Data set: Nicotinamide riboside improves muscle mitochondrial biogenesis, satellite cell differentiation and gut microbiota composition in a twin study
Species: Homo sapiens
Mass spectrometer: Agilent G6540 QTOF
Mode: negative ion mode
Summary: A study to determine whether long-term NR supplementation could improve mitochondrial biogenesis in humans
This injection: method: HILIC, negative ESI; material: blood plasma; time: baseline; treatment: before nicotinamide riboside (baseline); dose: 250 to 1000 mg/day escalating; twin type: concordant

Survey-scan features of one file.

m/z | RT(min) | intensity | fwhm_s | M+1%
555.000 | 0.46 | 1.6e3 | 28 | -
428.999 | 0.46 | 1.6e3 | 11 | -
352.993 | 0.46 | 1.6e3 | 5 | -
364.996 | 0.46 | 1.6e3 | 10 | -
464.998 | 0.46 | 1.5e3 | 46 | -
641.000 | 0.46 | 1.5e3 | 23 | -
476.995 | 0.46 | 1.5e3 | 15 | -
673.008 | 0.46 | 1.5e3 | 4 | -
412.991 | 0.46 | 1.5e3 | 4 | -
292.988 | 0.46 | 1.4e3 | 7 | -
699.005 | 0.46 | 1.4e3 | 27 | -
831.009 | 0.46 | 1.4e3 | 6 | -
380.993 | 0.46 | 1.4e3 | 6 | -
226.994 | 0.47 | 2.6e3 | 7 | -
350.993 | 0.47 | 2.1e3 | 31 | -
291.001 | 0.47 | 2.0e3 | 9 | -
634.996 | 0.47 | 1.9e3 | 9 | -
517.000 | 0.47 | 1.8e3 | 4 | -
338.999 | 0.47 | 1.8e3 | 6 | -
340.997 | 0.47 | 1.8e3 | 7 | -
637.004 | 0.47 | 1.8e3 | 24 | -
254.990 | 0.47 | 1.8e3 | 7 | -
336.993 | 0.47 | 1.7e3 | 28 | -
571.001 | 0.47 | 1.7e3 | 18 | -
318.988 | 0.47 | 1.7e3 | 14 | -
512.999 | 0.47 | 1.7e3 | 33 | -
378.999 | 0.47 | 1.6e3 | 6 | -
659.001 | 0.47 | 1.6e3 | 17 | -
501.001 | 0.47 | 1.6e3 | 4 | -
602.998 | 0.47 | 1.6e3 | 14 | -
683.003 | 0.47 | 1.6e3 | 31 | -
444.993 | 0.47 | 1.6e3 | 22 | -
625.006 | 0.47 | 1.6e3 | 9 | -
538.996 | 0.47 | 1.6e3 | 25 | -
468.998 | 0.47 | 1.6e3 | 11 | -
411.000 | 0.47 | 1.6e3 | 5 | -
579.003 | 0.47 | 1.6e3 | 24 | -
286.992 | 0.47 | 1.5e3 | 9 | -
644.994 | 0.47 | 1.5e3 | 5 | -
681.004 | 0.47 | 1.5e3 | 23 | -
528.999 | 0.47 | 1.5e3 | 40 | -
320.996 | 0.47 | 1.5e3 | 8 | -
304.991 | 0.47 | 1.5e3 | 9 | -
669.004 | 0.47 | 1.5e3 | 33 | -
316.997 | 0.47 | 1.5e3 | 7 | -
723.003 | 0.47 | 1.4e3 | 21 | -
447.001 | 0.47 | 1.4e3 | 4 | -
526.997 | 0.47 | 1.4e3 | 29 | -
693.003 | 0.47 | 1.4e3 | 27 | -
296.996 | 0.47 | 1.3e3 | 12 | -
330.997 | 0.47 | 1.3e3 | 13 | -
293.176 | 0.48 | 4.1e3 | 3 | -
341.001 | 0.48 | 2.2e3 | 11 | -
436.996 | 0.48 | 2.2e3 | 11 | -
259.001 | 0.48 | 2.1e3 | 9 | -
386.992 | 0.48 | 2.1e3 | 24 | -
384.995 | 0.48 | 2.1e3 | 9 | -
418.995 | 0.48 | 2.0e3 | 15 | -
416.998 | 0.48 | 2.0e3 | 10 | -
533.000 | 0.48 | 1.8e3 | 20 | -
598.999 | 0.48 | 1.8e3 | 24 | -
573.001 | 0.48 | 1.8e3 | 13 | -
382.997 | 0.48 | 1.7e3 | 19 | -
455.002 | 0.48 | 1.7e3 | 8 | -
482.997 | 0.48 | 1.6e3 | 39 | -
468.993 | 0.48 | 1.6e3 | 31 | -
462.998 | 0.48 | 1.6e3 | 15 | -
531.000 | 0.48 | 1.6e3 | 23 | -
607.003 | 0.48 | 1.6e3 | 23 | -
510.996 | 0.48 | 1.6e3 | 10 | -
600.999 | 0.48 | 1.6e3 | 15 | -
240.991 | 0.48 | 1.5e3 | 8 | -
518.996 | 0.48 | 1.5e3 | 38 | -
777.009 | 0.48 | 1.4e3 | 9 | -
360.103 | 0.49 | 1.1e4 | 2 | -
423.002 | 0.49 | 2.3e3 | 8 | -
450.995 | 0.49 | 2.0e3 | 28 | -
356.995 | 0.49 | 2.0e3 | 31 | -
581.000 | 0.49 | 1.8e3 | 15 | -
522.997 | 0.49 | 1.7e3 | 10 | -
587.003 | 0.49 | 1.7e3 | 24 | -
562.995 | 0.49 | 1.7e3 | 10 | -
396.995 | 0.49 | 1.6e3 | 2 | -
623.000 | 0.49 | 1.6e3 | 32 | -
616.999 | 0.49 | 1.6e3 | 19 | -
470.996 | 0.49 | 1.6e3 | 15 | -
661.004 | 0.49 | 1.6e3 | 13 | -
388.996 | 0.49 | 1.5e3 | 56 | -
619.003 | 0.49 | 1.5e3 | 34 | -
597.000 | 0.49 | 1.5e3 | 21 | -
759.002 | 0.49 | 1.3e3 | 29 | -
230.993 | 0.50 | 1.8e3 | 4 | -
354.995 | 0.50 | 1.6e3 | 42 | -
523.002 | 0.50 | 1.6e3 | 11 | -
645.001 | 0.50 | 1.6e3 | 23 | -
626.999 | 0.50 | 1.6e3 | 19 | -
442.997 | 0.50 | 1.5e3 | 42 | -
733.008 | 0.50 | 1.4e3 | 22 | -
203.002 | 0.51 | 4.0e3 | 3 | -
392.989 | 0.51 | 1.6e3 | 16 | -
371.000 | 0.51 | 1.4e3 | 6 | -
168.991 | 0.52 | 1.5e3 | 12 | -
689.004 | 0.52 | 1.4e3 | 53 | -
614.992 | 0.53 | 2.5e3 | 2 | -
412.982 | 0.53 | 2.3e3 | 2 | -
420.073 | 0.53 | 1.8e3 | 2 | -
274.994 | 0.53 | 1.5e3 | 17 | -
187.007 | 0.54 | 1.1e5 | 2 | 8
419.058 | 0.54 | 4.8e3 | 3 | -
107.050 | 0.54 | 3.5e3 | 2 | -
404.992 | 0.54 | 1.4e3 | 6 | -
172.992 | 0.55 | 1.5e4 | 2 | -
367.158 | 0.57 | 6.3e3 | 2 | 29
57.976 | 0.57 | 1.5e3 | 2 | -
338.996 | 0.59 | 1.4e3 | 15 | -
180.878 | 0.60 | 3.0e3 | 5 | -
178.881 | 0.61 | 5.8e3 | 6 | -
446.995 | 0.63 | 1.7e3 | 17 | -
838.593 | 0.64 | 3.5e3 | 2 | -
350.994 | 0.64 | 2.3e3 | 11 | -
561.001 | 0.64 | 1.5e3 | 15 | -
854.590 | 0.65 | 1.2e4 | 2 | 47
878.589 | 0.65 | 7.0e3 | 2 | -
344.988 | 0.65 | 2.2e3 | 23 | -
356.996 | 0.65 | 2.0e3 | 18 | -
242.990 | 0.65 | 1.6e3 | 18 | -
400.995 | 0.65 | 1.6e3 | 40 | -
462.994 | 0.65 | 1.4e3 | 10 | -
292.988 | 0.65 | 1.3e3 | 13 | -
850.561 | 0.66 | 2.0e4 | 2 | 53
852.573 | 0.66 | 1.2e4 | 2 | 42
294.986 | 0.66 | 2.4e3 | 11 | -
314.990 | 0.66 | 1.5e3 | 21 | -
505.001 | 0.66 | 1.4e3 | 15 | -
494.997 | 0.66 | 1.4e3 | 28 | -
256.987 | 0.66 | 1.4e3 | 13 | -
562.999 | 0.66 | 1.4e3 | 39 | -
826.559 | 0.67 | 3.0e4 | 2 | 54
828.574 | 0.67 | 1.8e4 | 3 | 37
824.546 | 0.67 | 8.6e3 | 2 | 42
344.985 | 0.67 | 1.9e3 | 17 | -
455.003 | 0.67 | 1.8e3 | 31 | -
306.997 | 0.67 | 1.7e3 | 21 | -
566.999 | 0.67 | 1.4e3 | 36 | -
804.573 | 0.68 | 1.6e4 | 3 | 37
830.590 | 0.68 | 1.0e4 | 2 | 51
540.995 | 0.68 | 1.4e3 | 18 | -
426.990 | 0.68 | 1.3e3 | 44 | -
802.560 | 0.69 | 4.3e4 | 2 | 45
800.544 | 0.69 | 3.5e3 | 2 | -
776.544 | 0.69 | 3.3e3 | 2 | -
244.989 | 0.69 | 2.6e3 | 17 | -
774.529 | 0.69 | 2.3e3 | 2 | -
452.997 | 0.69 | 1.8e3 | 48 | -
398.999 | 0.69 | 1.6e3 | 27 | -
617.003 | 0.69 | 1.4e3 | 20 | -
581.003 | 0.69 | 1.4e3 | 42 | -
748.527 | 0.70 | 3.6e3 | 2 | -
274.994 | 0.70 | 1.5e3 | 11 | -
516.994 | 0.70 | 1.3e3 | 11 | -
415.001 | 0.72 | 1.6e3 | 11 | -
178.880 | 0.73 | 1.5e3 | 6 | -
103.040 | 0.77 | 5.2e3 | 2 | -
117.056 | 0.78 | 3.2e3 | 2 | -
373.000 | 0.78 | 1.4e3 | 2 | -
225.063 | 0.84 | 2.0e3 | 2 | -
129.056 | 0.92 | 2.3e4 | 4 | 8
747.565 | 0.93 | 3.8e3 | 4 | 41
831.621 | 0.93 | 3.3e3 | 3 | 62
745.550 | 0.93 | 2.9e3 | 3 | -
829.607 | 0.93 | 2.1e3 | 2 | 46
736.524 | 0.97 | 2.8e3 | 2 | 44
296.997 | 0.97 | 1.4e3 | 12 | -
764.554 | 0.99 | 4.8e3 | 4 | 42
762.541 | 0.99 | 2.5e3 | 4 | 47
500.996 | 1.01 | 1.4e3 | 74 | -
378.997 | 1.01 | 1.4e3 | 24 | -
336.995 | 1.02 | 2.2e3 | 4 | -
61.988 | 1.02 | 2.1e3 | 4 | -
370.996 | 1.02 | 1.7e3 | 13 | -
680.999 | 1.02 | 1.6e3 | 4 | -
462.996 | 1.02 | 1.4e3 | 20 | -
711.004 | 1.02 | 1.3e3 | 19 | -
178.051 | 1.03 | 8.6e4 | 2 | 12
112.986 | 1.03 | 6.3e4 | 4 | 3
103.040 | 1.03 | 2.5e4 | 3 | 5
144.992 | 1.03 | 5.2e3 | 4 | -
162.983 | 1.03 | 3.4e3 | 7 | -
308.998 | 1.03 | 3.1e3 | 6 | -
719.532 | 1.03 | 3.1e3 | 3 | 43
238.077 | 1.03 | 3.0e3 | 2 | -
194.989 | 1.03 | 2.6e3 | 6 | -
300.993 | 1.03 | 2.4e3 | 8 | -
244.989 | 1.03 | 2.4e3 | 26 | -
390.999 | 1.03 | 2.3e3 | 17 | -
262.994 | 1.03 | 2.1e3 | 7 | -
268.987 | 1.03 | 2.1e3 | 7 | -
334.993 | 1.03 | 2.1e3 | 6 | -
416.995 | 1.03 | 1.9e3 | 7 | -
376.989 | 1.03 | 1.9e3 | 20 | -
